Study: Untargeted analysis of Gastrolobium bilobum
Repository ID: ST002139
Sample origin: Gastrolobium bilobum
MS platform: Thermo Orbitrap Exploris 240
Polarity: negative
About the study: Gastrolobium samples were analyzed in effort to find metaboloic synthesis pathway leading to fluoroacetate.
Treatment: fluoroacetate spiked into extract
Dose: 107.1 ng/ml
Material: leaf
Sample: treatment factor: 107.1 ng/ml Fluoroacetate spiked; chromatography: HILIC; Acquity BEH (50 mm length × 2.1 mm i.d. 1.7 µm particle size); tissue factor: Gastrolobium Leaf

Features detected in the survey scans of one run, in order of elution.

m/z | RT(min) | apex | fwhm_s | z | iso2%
376.812 | 3.03 | 6.8e4 | 6 | - | -
230.766 | 3.03 | 4.8e4 | 5 | - | -
178.957 | 3.03 | 4.5e4 | 6 | - | -
187.861 | 3.03 | 2.9e5 | 19 | - | -
254.939 | 3.03 | 5.0e4 | 2 | - | -
182.975 | 3.03 | 7.3e4 | 2 | - | -
307.856 | 3.03 | 4.5e4 | 4 | - | -
118.993 | 3.04 | 1.9e5 | 8 | - | -
174.865 | 3.04 | 7.6e4 | 1 | - | -
82.972 | 3.04 | 5.6e4 | 2 | - | -
182.997 | 3.04 | 1.8e5 | 11 | - | -
183.003 | 3.04 | 7.2e4 | 10 | - | -
190.923 | 3.04 | 5.6e4 | 8 | - | -
297.985 | 3.04 | 5.4e4 | 2 | - | -
227.056 | 3.04 | 9.2e4 | 3 | - | -
116.929 | 3.05 | 4.7e4 | 1 | - | -
68.996 | 3.05 | 1.8e5 | 5 | - | -
191.932 | 3.05 | 7.5e4 | 3 | - | -
264.882 | 3.05 | 6.7e4 | 12 | - | -
108.936 | 3.05 | 4.9e4 | 3 | - | -
386.841 | 3.06 | 2.1e5 | 20 | - | -
191.855 | 3.06 | 4.5e4 | 8 | - | -
146.939 | 3.06 | 5.8e5 | 2 | - | -
337.861 | 3.06 | 5.0e4 | 1 | - | -
164.928 | 3.07 | 5.1e4 | 4 | - | -
190.934 | 3.07 | 4.8e4 | 1 | - | -
349.867 | 3.07 | 4.6e4 | 2 | - | -
68.002 | 3.07 | 1.3e5 | 1 | - | -
79.018 | 3.07 | 5.1e4 | 3 | - | -
126.881 | 3.08 | 1.1e5 | 5 | - | -
232.932 | 3.08 | 5.0e4 | 3 | - | -
227.061 | 3.08 | 7.2e4 | 3 | - | -
68.996 | 3.08 | 1.5e5 | 1 | - | -
87.009 | 3.09 | 1.6e5 | 42 | - | -
196.894 | 3.09 | 7.2e4 | 17 | - | -
182.974 | 3.09 | 6.6e4 | 4 | - | -
189.858 | 3.10 | 2.2e5 | 14 | - | -
194.989 | 3.10 | 6.1e4 | 6 | - | -
224.803 | 3.10 | 9.7e4 | 1 | - | -
128.960 | 3.10 | 5.9e4 | 7 | - | -
244.985 | 3.10 | 9.2e4 | 7 | - | -
229.009 | 3.11 | 7.8e4 | 1 | - | -
230.766 | 3.11 | 5.4e4 | 7 | - | -
408.823 | 3.12 | 8.3e4 | 5 | - | -
182.974 | 3.12 | 6.9e4 | 2 | - | -
227.053 | 3.12 | 5.2e4 | 1 | - | -
135.042 | 3.13 | 5.1e4 | 5 | - | -
456.861 | 3.13 | 6.3e4 | 5 | - | -
290.945 | 3.13 | 4.9e4 | 2 | - | -
472.834 | 3.14 | 1.2e5 | 16 | - | -
114.990 | 3.14 | 5.2e4 | 1 | - | -
164.836 | 3.15 | 1.1e5 | 14 | - | -
248.887 | 3.15 | 7.9e4 | 10 | - | -
229.009 | 3.15 | 7.8e4 | 2 | - | -
142.897 | 3.15 | 4.7e4 | 5 | - | -
66.010 | 3.15 | 9.2e4 | 1 | - | -
182.975 | 3.15 | 6.7e4 | 3 | - | -
96.020 | 3.15 | 5.3e4 | 3 | - | -
227.058 | 3.16 | 7.8e4 | 5 | - | -
227.054 | 3.16 | 6.3e4 | 5 | - | -
378.918 | 3.18 | 5.1e4 | 12 | - | -
162.839 | 3.18 | 3.0e5 | 22 | - | -
462.878 | 3.18 | 7.3e4 | 5 | - | -
163.986 | 3.18 | 6.5e4 | 4 | - | -
91.000 | 3.19 | 4.0e5 | 2 | - | -
68.996 | 3.19 | 1.6e5 | 7 | - | -
273.020 | 3.19 | 4.6e4 | 1 | - | -
79.018 | 3.20 | 4.4e4 | 1 | - | -
275.906 | 3.20 | 6.0e4 | 20 | - | -
540.821 | 3.20 | 5.7e4 | 12 | - | -
310.931 | 3.20 | 8.3e4 | 8 | - | -
194.989 | 3.20 | 4.7e4 | 20 | - | -
182.974 | 3.21 | 5.2e4 | 1 | - | -
68.996 | 3.22 | 1.8e5 | 2 | - | -
227.056 | 3.22 | 6.9e4 | 4 | - | -
258.916 | 3.22 | 3.8e5 | 27 | - | -
160.842 | 3.22 | 2.8e5 | 21 | - | -
227.060 | 3.22 | 5.9e4 | 2 | - | -
132.992 | 3.22 | 5.7e5 | 4 | - | -
229.009 | 3.23 | 5.8e4 | 1 | - | -
234.761 | 3.23 | 4.7e4 | 7 | - | -
326.903 | 3.24 | 3.1e5 | 20 | 1 | -
82.972 | 3.24 | 5.5e4 | 11 | - | -
163.986 | 3.24 | 4.5e4 | 15 | - | -
232.945 | 3.25 | 5.4e4 | 10 | - | -
119.947 | 3.25 | 4.9e4 | 5 | - | -
316.875 | 3.26 | 6.9e4 | 6 | - | -
384.862 | 3.26 | 6.0e4 | 11 | - | -
332.869 | 3.26 | 7.1e4 | 5 | - | -
164.957 | 3.26 | 6.4e4 | 13 | - | -
182.980 | 3.27 | 1.3e5 | 5 | - | -
155.874 | 3.27 | 1.0e5 | 7 | - | -
68.996 | 3.27 | 1.5e5 | 3 | - | -
227.062 | 3.29 | 5.2e4 | 0 | - | -
394.891 | 3.29 | 2.0e5 | 18 | - | -
204.085 | 3.29 | 7.9e4 | 1 | - | -
80.002 | 3.29 | 4.7e4 | 3 | - | -
411.881 | 3.30 | 5.2e4 | 7 | - | -
157.872 | 3.30 | 6.4e4 | 7 | - | -
344.979 | 3.30 | 7.1e4 | 9 | - | -
227.054 | 3.31 | 5.3e4 | 2 | - | -
68.996 | 3.31 | 1.4e5 | 1 | - | -
66.010 | 3.32 | 8.2e4 | 2 | - | -
91.000 | 3.32 | 3.8e5 | 1 | - | -
91.024 | 3.32 | 5.1e4 | 3 | - | -
113.989 | 3.33 | 1.3e5 | 9 | - | -
121.039 | 3.33 | 4.6e4 | 1 | - | -
112.984 | 3.34 | 8.5e4 | 4 | - | -
68.996 | 3.34 | 1.4e5 | 2 | - | -
343.894 | 3.34 | 5.5e4 | 15 | - | -
118.993 | 3.35 | 2.2e5 | 30 | - | -
212.979 | 3.35 | 1.1e5 | 12 | - | -
384.935 | 3.35 | 6.4e4 | 7 | - | -
191.056 | 3.35 | 1.2e5 | 18 | - | -
93.021 | 3.36 | 1.6e5 | 2 | - | -
68.996 | 3.36 | 1.3e5 | 1 | - | -
238.870 | 3.36 | 4.5e4 | 7 | - | -
129.976 | 3.36 | 2.2e5 | 21 | - | -
247.960 | 3.36 | 1.2e5 | 20 | - | -
248.960 | 3.37 | 2.6e5 | 17 | - | -
234.872 | 3.37 | 4.5e4 | 5 | - | -
316.948 | 3.37 | 1.5e5 | 13 | - | -
237.871 | 3.38 | 4.6e4 | 3 | - | -
101.981 | 3.38 | 5.4e4 | 6 | - | -
100.934 | 3.38 | 4.1e5 | 2 | - | -
172.830 | 3.38 | 5.8e4 | 4 | - | -
102.957 | 3.39 | 1.0e5 | 14 | - | -
168.989 | 3.40 | 6.8e4 | 4 | - | -
101.981 | 3.40 | 6.5e4 | 4 | - | -
396.891 | 3.40 | 6.0e4 | 12 | - | -
333.938 | 3.40 | 5.6e4 | 8 | - | -
170.833 | 3.40 | 9.0e4 | 7 | - | -
182.999 | 3.42 | 6.5e4 | 2 | - | -
168.836 | 3.42 | 5.9e4 | 10 | - | -
238.932 | 3.42 | 5.9e4 | 8 | - | -
57.976 | 3.42 | 4.8e4 | 12 | - | -
240.871 | 3.42 | 8.0e4 | 5 | - | -
182.980 | 3.42 | 5.4e4 | 1 | - | -
116.929 | 3.43 | 4.9e5 | 4 | - | -
197.963 | 3.43 | 4.3e5 | 24 | - | -
306.919 | 3.43 | 5.2e4 | 7 | - | -
223.909 | 3.43 | 7.2e4 | 9 | - | -
190.888 | 3.43 | 5.7e4 | 2 | - | -
119.947 | 3.44 | 9.8e4 | 14 | - | -
68.996 | 3.44 | 1.1e5 | 2 | - | -
89.024 | 3.44 | 5.5e5 | 7 | - | -
265.951 | 3.44 | 4.7e4 | 8 | - | -
101.941 | 3.45 | 5.3e4 | 4 | - | -
196.902 | 3.45 | 4.4e4 | 4 | - | -
99.926 | 3.45 | 1.0e5 | 14 | - | -
194.906 | 3.46 | 3.6e5 | 10 | - | -
171.947 | 3.46 | 1.8e5 | 7 | - | -
177.903 | 3.46 | 1.0e5 | 11 | - | -
120.032 | 3.46 | 2.0e5 | 2 | - | -
174.926 | 3.46 | 6.5e4 | 2 | - | -
213.880 | 3.46 | 2.6e5 | 9 | - | -
215.877 | 3.46 | 1.1e5 | 10 | - | -
273.891 | 3.46 | 5.5e4 | 7 | - | -
355.158 | 3.46 | 4.8e4 | 3 | - | -
129.936 | 3.47 | 1.8e5 | 12 | - | -
68.996 | 3.47 | 9.1e4 | 3 | - | -
195.906 | 3.47 | 6.7e4 | 7 | - | -
262.911 | 3.47 | 6.1e4 | 5 | - | -
101.941 | 3.47 | 6.4e4 | 3 | - | -
173.829 | 3.47 | 6.8e4 | 4 | - | -
227.055 | 3.48 | 5.1e4 | 4 | - | -
174.887 | 3.49 | 6.2e4 | 2 | - | -
252.903 | 3.50 | 5.2e4 | 10 | - | -
68.996 | 3.50 | 1.0e5 | 2 | - | -
367.906 | 3.51 | 6.6e4 | 11 | - | -
236.830 | 3.51 | 4.7e4 | 2 | - | -
328.904 | 3.52 | 1.1e5 | 11 | - | -
160.936 | 3.52 | 6.2e4 | 14 | - | -
355.158 | 3.52 | 4.5e4 | 2 | - | -
280.898 | 3.52 | 4.5e4 | 5 | - | -
167.837 | 3.52 | 2.9e5 | 9 | - | -
169.834 | 3.53 | 3.8e5 | 11 | - | -
119.924 | 3.53 | 4.5e4 | 7 | - | -
171.832 | 3.53 | 2.1e5 | 9 | - | -
134.865 | 3.53 | 9.2e4 | 5 | - | -
201.906 | 3.54 | 2.8e5 | 8 | - | -
256.846 | 3.54 | 1.0e5 | 9 | - | -
96.020 | 3.54 | 6.3e4 | 3 | - | -
184.916 | 3.54 | 8.7e4 | 13 | - | -
202.906 | 3.54 | 4.6e4 | 7 | - | -
315.833 | 3.54 | 4.5e4 | 3 | - | -
330.899 | 3.54 | 5.3e4 | 11 | - | -
194.856 | 3.55 | 1.2e5 | 11 | - | -
260.916 | 3.55 | 1.6e5 | 13 | - | -
216.880 | 3.55 | 1.4e5 | 8 | - | -
196.853 | 3.55 | 1.3e5 | 10 | - | -
185.911 | 3.55 | 8.5e4 | 10 | - | -
198.851 | 3.55 | 6.0e4 | 4 | - | -
221.903 | 3.55 | 5.5e4 | 8 | - | -
245.895 | 3.56 | 2.3e5 | 10 | - | -
277.906 | 3.56 | 6.3e4 | 5 | - | -
195.811 | 3.56 | 1.1e5 | 9 | - | -
182.900 | 3.56 | 4.7e4 | 5 | - | -
191.858 | 3.57 | 4.8e4 | 5 | - | -
218.877 | 3.57 | 9.2e4 | 8 | - | -
259.816 | 3.57 | 6.7e4 | 7 | - | -
189.861 | 3.57 | 6.1e4 | 8 | - | -
197.808 | 3.57 | 1.5e5 | 9 | - | -
208.825 | 3.57 | 5.1e4 | 3 | - | -
115.921 | 3.58 | 3.4e5 | 7 | - | -
144.916 | 3.58 | 5.4e4 | 3 | - | -
98.939 | 3.59 | 3.5e5 | 8 | - | -
227.055 | 3.59 | 5.6e4 | 7 | - | -
230.901 | 3.60 | 6.4e4 | 1 | - | -
222.830 | 3.62 | 5.7e4 | 2 | - | -
115.921 | 3.62 | 3.9e5 | 1 | - | -
100.929 | 3.62 | 5.2e4 | 1 | - | -
130.940 | 3.63 | 7.0e4 | 2 | - | -
144.931 | 3.64 | 6.4e4 | 9 | - | -
100.938 | 3.64 | 6.1e4 | 4 | - | -
89.024 | 3.64 | 3.4e5 | 3 | - | -
115.921 | 3.64 | 3.6e5 | 1 | - | -
144.933 | 3.64 | 4.4e4 | 2 | - | -
99.926 | 3.65 | 9.4e4 | 2 | - | -
342.855 | 3.65 | 9.6e4 | 8 | - | -
132.935 | 3.66 | 4.4e4 | 3 | - | -
302.807 | 3.66 | 4.7e4 | 3 | - | -
277.770 | 3.67 | 4.9e4 | 5 | - | -
292.854 | 3.67 | 6.6e4 | 7 | - | -
98.939 | 3.68 | 4.1e5 | 8 | - | -
130.940 | 3.68 | 7.5e4 | 4 | - | -
222.841 | 3.68 | 4.9e4 | 11 | - | -
227.060 | 3.69 | 6.7e4 | 4 | - | -
233.936 | 3.70 | 6.7e4 | 6 | - | -
144.932 | 3.73 | 5.9e4 | 3 | - | -
99.926 | 3.73 | 1.2e5 | 4 | - | -
128.929 | 3.74 | 1.1e5 | 11 | - | -
130.940 | 3.75 | 8.1e4 | 2 | - | -
405.787 | 3.75 | 4.9e4 | 1 | - | -
259.816 | 3.75 | 5.7e4 | 3 | - | -
98.939 | 3.76 | 4.1e5 | 2 | - | -
99.926 | 3.77 | 1.0e5 | 2 | - | -
99.926 | 3.79 | 8.8e4 | 1 | - | -
91.000 | 3.79 | 3.2e5 | 4 | - | -
98.939 | 3.80 | 4.2e5 | 1 | - | -
